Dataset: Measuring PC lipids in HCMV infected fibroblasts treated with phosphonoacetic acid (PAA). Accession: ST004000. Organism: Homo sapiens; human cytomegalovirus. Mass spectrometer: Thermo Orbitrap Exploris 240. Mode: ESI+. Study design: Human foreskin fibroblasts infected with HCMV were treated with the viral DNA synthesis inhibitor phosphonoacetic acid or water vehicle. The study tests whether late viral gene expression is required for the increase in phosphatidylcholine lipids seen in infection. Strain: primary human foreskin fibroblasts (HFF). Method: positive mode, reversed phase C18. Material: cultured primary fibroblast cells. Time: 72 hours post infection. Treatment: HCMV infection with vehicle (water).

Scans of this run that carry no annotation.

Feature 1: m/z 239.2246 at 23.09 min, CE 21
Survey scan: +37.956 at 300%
strong (>30%): 102.1278 110.8897 133.0856

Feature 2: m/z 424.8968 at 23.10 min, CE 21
strong (>30%): 158.9641 203.0853
medium (5-30%): 81.1011 95.0895 220.1944 424.8972

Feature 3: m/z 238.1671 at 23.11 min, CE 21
strong (>30%): 238.1671
medium (5-30%): 101.9523 112.0939 131.0854 132.0890 164.8612

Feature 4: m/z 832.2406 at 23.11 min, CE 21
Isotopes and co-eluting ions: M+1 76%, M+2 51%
strong (>30%): 355.0700 832.2406
medium (5-30%): 203.0858 221.0848 239.0951 281.0518 299.0618 359.0291 415.0362 429.0882
weak (<5%): 171.8146 231.9119 442.2995 764.4957

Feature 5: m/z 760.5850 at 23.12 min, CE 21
strong (>30%): 184.0733 299.0617 760.5835
medium (5-30%): 149.0449 221.0846 281.0518 301.0599 341.0182 355.0707 359.0285 360.0285 415.0367 417.0350 505.1060

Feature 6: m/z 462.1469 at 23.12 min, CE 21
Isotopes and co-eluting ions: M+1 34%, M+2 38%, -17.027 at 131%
strong (>30%): 134.1462 179.0565 189.0918 193.0695 262.8477

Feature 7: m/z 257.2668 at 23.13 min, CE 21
strong (>30%): 203.0851 257.2669
medium (5-30%): 88.0394 97.0658 153.1786
weak (<5%): 117.8717

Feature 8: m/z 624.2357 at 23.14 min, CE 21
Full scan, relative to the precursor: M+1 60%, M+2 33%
strong (>30%): 99.9184 152.9228 172.9842 177.9758 221.0839 239.0952 270.8512 272.1565 295.1028 324.7640 624.2352

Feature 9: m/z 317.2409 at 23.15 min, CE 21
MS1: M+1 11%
strong (>30%): 102.1278
medium (5-30%): 62.0068 138.8951 227.0599

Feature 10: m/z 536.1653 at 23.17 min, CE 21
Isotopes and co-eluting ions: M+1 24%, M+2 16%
strong (>30%): 134.1052 149.9831 281.0515 283.1810 299.0621 398.2804 536.1656
medium (5-30%): 63.8905 140.9680 157.9015 266.0686 404.8748

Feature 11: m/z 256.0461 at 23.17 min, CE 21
strong (>30%): 194.0092 256.0458
medium (5-30%): 96.0129 103.9832 199.8675 203.0862 212.2481 235.9142
weak (<5%): 217.1269

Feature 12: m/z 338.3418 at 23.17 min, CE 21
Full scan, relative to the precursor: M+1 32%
strong (>30%): 203.0850 338.3412
medium (5-30%): 277.8846 298.0506

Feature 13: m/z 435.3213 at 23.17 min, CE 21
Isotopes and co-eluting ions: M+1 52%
strong (>30%): 98.9842 139.1652 206.0583 290.1510 405.0356

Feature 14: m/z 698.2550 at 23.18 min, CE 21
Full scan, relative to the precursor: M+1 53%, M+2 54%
strong (>30%): 221.0844 239.0952 698.2552
medium (5-30%): 125.1309 150.0931 225.0428 290.8648 295.1028 342.9357 369.1226

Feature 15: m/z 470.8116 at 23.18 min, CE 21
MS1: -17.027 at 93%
strong (>30%): 58.0364 92.9521 145.0540 169.9006 203.1905 294.2317 374.1439

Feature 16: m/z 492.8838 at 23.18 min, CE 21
strong (>30%): 102.1277 203.0851
medium (5-30%): 68.0295 103.1314 106.9009 166.1354 179.1306 206.0725 344.8977

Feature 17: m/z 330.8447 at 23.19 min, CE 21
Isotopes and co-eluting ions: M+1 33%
strong (>30%): 51.1532 71.2728 74.6977 75.3735 75.9658 75.9824 80.8590 148.5891 203.6169

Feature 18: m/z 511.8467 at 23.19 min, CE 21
strong (>30%): 69.8787 148.1569 158.8579 320.9416 488.4834

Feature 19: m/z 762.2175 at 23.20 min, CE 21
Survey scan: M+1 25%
strong (>30%): 184.0736 203.0858 762.2229
medium (5-30%): 140.0273 255.8075 381.7007

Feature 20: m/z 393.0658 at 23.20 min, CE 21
strong (>30%): 149.0235 202.0776 393.0636
medium (5-30%): 58.0733 99.9633 156.0833 191.1298 195.2179

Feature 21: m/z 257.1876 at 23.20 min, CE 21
strong (>30%): 202.0780 257.1876
medium (5-30%): 54.9068 243.2272

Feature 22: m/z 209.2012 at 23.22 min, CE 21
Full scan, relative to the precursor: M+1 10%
strong (>30%): 209.2012
medium (5-30%): 202.0778
weak (<5%): 57.0123 79.0220 114.1370 125.9516 190.8445 203.0850

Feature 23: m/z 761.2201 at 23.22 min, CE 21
strong (>30%): 184.0732 202.0781 761.2209
medium (5-30%): 83.9880 90.9732 190.9482 191.0924 229.2525 279.8243 281.0515 301.0600 667.7263 675.7145 677.1505

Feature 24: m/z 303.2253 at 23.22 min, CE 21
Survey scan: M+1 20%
strong (>30%): 102.1277 202.0775
medium (5-30%): 161.1028 178.9088 203.0855

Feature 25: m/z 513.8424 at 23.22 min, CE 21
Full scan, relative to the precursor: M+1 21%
strong (>30%): 202.0771
medium (5-30%): 91.1212 252.8319 384.6811

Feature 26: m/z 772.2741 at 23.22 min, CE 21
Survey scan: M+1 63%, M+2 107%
strong (>30%): 202.0778 772.2682
medium (5-30%): 109.9155 183.8636 272.7863 305.1028 317.0147 502.8556

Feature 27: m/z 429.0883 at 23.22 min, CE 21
strong (>30%): 202.0777 341.0176 359.0287 429.0884
medium (5-30%): 74.9996 213.8609

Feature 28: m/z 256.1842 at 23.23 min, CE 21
strong (>30%): 256.1840
medium (5-30%): 194.0092 202.0776
weak (<5%): 59.9209

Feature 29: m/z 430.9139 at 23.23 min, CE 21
strong (>30%): 98.9843 158.9641 202.0778
medium (5-30%): 54.0419 84.9909 88.9583 97.9610 131.1471 141.9921 167.0831 203.0851 266.2337 320.9202 360.7384

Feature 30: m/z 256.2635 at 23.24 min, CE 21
strong (>30%): 256.2635
medium (5-30%): 194.0093 203.0852

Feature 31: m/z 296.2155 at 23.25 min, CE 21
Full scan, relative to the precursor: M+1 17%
strong (>30%): 207.1855 296.2151
medium (5-30%): 90.9768 125.1072
weak (<5%): 239.8960 273.1351

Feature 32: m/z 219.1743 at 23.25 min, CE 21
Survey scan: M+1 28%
strong (>30%): 203.0851 219.1741
medium (5-30%): 57.9871
weak (<5%): 70.0312 156.1418

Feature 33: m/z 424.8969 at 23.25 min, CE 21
strong (>30%): 86.0977 144.8692 158.9641 219.1099 369.1678 370.2982

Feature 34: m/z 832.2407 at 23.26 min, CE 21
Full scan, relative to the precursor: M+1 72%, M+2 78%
strong (>30%): 355.0697 832.2398
medium (5-30%): 149.0452 221.0848 225.0421 239.0962 281.0510 299.0614 415.0359 418.9922 580.7459 654.7496
weak (<5%): 159.0119

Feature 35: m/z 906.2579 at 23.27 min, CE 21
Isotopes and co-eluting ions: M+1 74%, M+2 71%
strong (>30%): 355.0697 906.2586
medium (5-30%): 120.0437 221.0850 239.0946 242.2209 244.0310 316.1852 429.0890 760.1368

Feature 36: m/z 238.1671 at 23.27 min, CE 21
strong (>30%): 238.1669
medium (5-30%): 67.9091 70.0048 76.9298 99.0603 131.0854 132.0890

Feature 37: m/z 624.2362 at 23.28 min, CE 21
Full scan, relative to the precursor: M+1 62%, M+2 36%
strong (>30%): 221.0843 239.0952 295.1045 624.2358
medium (5-30%): 249.1727 347.9754 479.8401 509.6195

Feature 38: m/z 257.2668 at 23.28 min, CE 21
strong (>30%): 257.2666
medium (5-30%): 112.8435 124.8688 195.0139

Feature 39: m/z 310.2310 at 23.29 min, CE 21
strong (>30%): 207.1858 310.2309
medium (5-30%): 59.9348 163.0215 199.9331 237.1594

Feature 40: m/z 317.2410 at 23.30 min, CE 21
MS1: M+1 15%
strong (>30%): 102.1277
medium (5-30%): 54.1932 62.6934 68.7167 75.7832 95.7955 134.6844 164.5107 207.7641 219.7356 231.5508 250.9906

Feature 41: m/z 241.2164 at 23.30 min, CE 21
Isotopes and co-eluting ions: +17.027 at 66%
strong (>30%): 203.0853 241.2161
medium (5-30%): 142.8731 236.2452

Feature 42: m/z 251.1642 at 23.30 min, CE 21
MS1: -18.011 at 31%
strong (>30%): 251.1628
medium (5-30%): 98.9840 223.0763 225.8179

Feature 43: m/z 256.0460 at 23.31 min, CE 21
strong (>30%): 194.0092 256.0461
medium (5-30%): 50.0325 50.9264 70.9522

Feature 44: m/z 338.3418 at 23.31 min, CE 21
strong (>30%): 338.3415
medium (5-30%): 76.1029 139.9363 165.9996 166.0949 209.9902 307.8467

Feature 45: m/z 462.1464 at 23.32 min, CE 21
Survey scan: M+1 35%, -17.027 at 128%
strong (>30%): 71.9360 138.9577 189.9229 214.8277 368.9420

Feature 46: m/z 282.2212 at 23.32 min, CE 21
strong (>30%): 282.2217
medium (5-30%): 72.9575 73.0828 89.0107 90.9766 110.9408 120.1598 199.0080 215.2018 249.9726

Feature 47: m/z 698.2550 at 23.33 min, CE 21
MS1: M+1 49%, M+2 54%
strong (>30%): 203.0855 221.0845 295.1035 369.1221 698.2527
medium (5-30%): 151.0036 239.0950 283.1897 318.7552

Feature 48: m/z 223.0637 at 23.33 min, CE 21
strong (>30%): 149.0235 223.0635
medium (5-30%): 204.7884 207.0343

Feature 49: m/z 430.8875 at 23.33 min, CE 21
strong (>30%): 98.9844 158.9640 430.8871
medium (5-30%): 128.9602 129.0876 208.9539 354.9926 360.0497

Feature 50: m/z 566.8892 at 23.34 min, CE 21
strong (>30%): 77.9468 95.1070 126.0172 260.9058 295.3092 400.3456

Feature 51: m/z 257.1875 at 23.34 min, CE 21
strong (>30%): 257.1877
medium (5-30%): 75.0774 160.9444 196.0056 215.8143

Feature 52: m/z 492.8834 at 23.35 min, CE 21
strong (>30%): 102.1277
medium (5-30%): 122.9244 167.0351 255.9619 287.1953 492.8848

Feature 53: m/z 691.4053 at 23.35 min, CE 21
strong (>30%): 102.1409 138.8847 224.9366 315.9185 391.0781

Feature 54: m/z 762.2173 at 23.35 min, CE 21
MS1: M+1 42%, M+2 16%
strong (>30%): 184.0735 762.2153
medium (5-30%): 104.1360 166.0559 212.1448 274.9221 382.7313 447.2034 615.6245 650.9614 728.8404

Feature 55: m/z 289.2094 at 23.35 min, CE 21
strong (>30%): 90.9767 203.0854
medium (5-30%): 57.9254 158.9642 211.8651 214.0688 220.9346 269.0660

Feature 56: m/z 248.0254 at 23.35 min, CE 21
strong (>30%): 248.0255
medium (5-30%): 52.6953 59.1741 60.6566 61.8818 66.2224 72.7670 146.9624 165.5281 174.9720

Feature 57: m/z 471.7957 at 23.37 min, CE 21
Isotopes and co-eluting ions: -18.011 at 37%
strong (>30%): 51.1203 52.5401 64.6009 68.8579 76.2583 79.5361 83.7048 107.9731 113.3760 196.8119 202.7655 391.5424

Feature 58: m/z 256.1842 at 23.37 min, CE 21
strong (>30%): 256.1842
medium (5-30%): 194.0092
weak (<5%): 79.9847

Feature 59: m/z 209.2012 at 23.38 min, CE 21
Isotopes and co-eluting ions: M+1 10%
strong (>30%): 209.2011
weak (<5%): 80.9960 104.0795

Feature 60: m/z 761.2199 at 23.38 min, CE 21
strong (>30%): 184.0733 761.2189
medium (5-30%): 132.0251 149.0442 155.1333 220.0803 245.7310 265.7647 299.0612 359.0291 529.7873
